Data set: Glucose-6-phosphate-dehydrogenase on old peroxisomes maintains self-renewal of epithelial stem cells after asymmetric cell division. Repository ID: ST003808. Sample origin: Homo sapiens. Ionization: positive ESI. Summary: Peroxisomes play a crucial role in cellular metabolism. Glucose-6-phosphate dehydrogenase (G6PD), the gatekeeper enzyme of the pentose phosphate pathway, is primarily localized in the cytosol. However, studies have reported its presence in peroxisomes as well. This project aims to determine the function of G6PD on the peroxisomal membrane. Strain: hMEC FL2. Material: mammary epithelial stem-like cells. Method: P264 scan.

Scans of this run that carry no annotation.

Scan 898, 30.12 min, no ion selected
strong (>30%): 455.2000 470.6000 588.5000 619.3000 624.7000 630.4000 634.7000 651.8000 671.0000 727.1000 742.5000 760.9000 794.3000 798.7000 799.8000 814.2000 829.5000 844.9000 875.7000 906.5000

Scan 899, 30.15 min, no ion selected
strong (>30%): 461.7000 493.9000 512.4000 558.6000 574.1000 603.9000 630.3000 692.0000 707.4000 743.7000 753.7000 784.3000 794.4000 828.2000 856.1000 871.5000 917.7000 933.1000 938.6000 945.2000

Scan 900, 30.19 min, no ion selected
strong (>30%): 472.3000 477.9000 493.5000 528.8000 544.1000 559.5000 576.0000 631.3000 662.1000 683.1000 688.8000 708.4000 718.4000 733.8000 785.4000 823.2000 830.6000 847.4000 867.1000 913.3000

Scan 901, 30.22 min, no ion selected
strong (>30%): 478.3000 509.2000 550.1000 565.5000 576.5000 611.7000 621.8000 652.7000 698.9000 724.6000 739.8000 789.4000 816.9000 842.4000 857.7000 873.2000 888.7000 897.9000 929.6000 944.9000

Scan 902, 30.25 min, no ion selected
strong (>30%): 463.7000 479.1000 500.1000 526.7000 545.4000 550.9000 566.3000 581.6000 621.6000 638.0000 653.4000 657.7000 671.7000 679.3000 684.2000 730.5000 786.8000 790.3000 823.0000 848.4000

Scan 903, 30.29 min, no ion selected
strong (>30%): 454.2000 469.7000 485.1000 500.5000 570.2000 592.1000 601.6000 603.1000 604.6000 628.6000 644.0000 649.5000 665.0000 674.8000 678.4000 680.2000 792.7000 849.1000 864.5000 879.9000

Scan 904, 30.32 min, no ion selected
strong (>30%): 466.6000 475.7000 491.1000 536.6000 547.3000 568.2000 570.8000 609.0000 649.9000 670.7000 711.6000 744.1000 783.3000 794.4000 798.8000 811.7000 814.1000 870.5000 924.6000 926.9000

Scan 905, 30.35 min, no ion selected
strong (>30%): 522.7000 563.6000 609.9000 615.3000 625.3000 640.5000 698.6000 712.4000 727.8000 743.1000 804.9000 814.9000 824.4000 830.3000 845.7000 876.6000 913.1000 917.5000 932.9000 943.8000

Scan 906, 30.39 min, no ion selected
strong (>30%): 456.8000 467.3000 472.3000 485.9000 544.0000 569.6000 600.4000 615.8000 631.2000 687.6000 759.3000 774.7000 831.1000 832.1000 846.4000 877.3000 908.2000 923.6000 933.6000 949.1000

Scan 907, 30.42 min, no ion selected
strong (>30%): 468.1000 480.2000 483.7000 510.8000 551.1000 567.8000 570.6000 596.0000 611.5000 714.1000 729.5000 735.0000 744.9000 785.9000 801.3000 826.7000 837.8000 924.9000 929.4000 944.8000

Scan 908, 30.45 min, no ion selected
strong (>30%): 479.0000 500.0000 510.0000 525.2000 550.8000 581.6000 591.7000 653.4000 655.8000 668.9000 674.9000 709.8000 725.2000 756.1000 781.6000 812.5000 853.4000 868.8000 909.8000 914.7000

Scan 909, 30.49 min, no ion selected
strong (>30%): 480.1000 491.3000 505.6000 536.4000 546.5000 561.9000 570.9000 577.3000 608.2000 649.1000 653.8000 683.9000 712.7000 720.9000 736.3000 792.7000 808.1000 823.5000 859.9000 864.4000
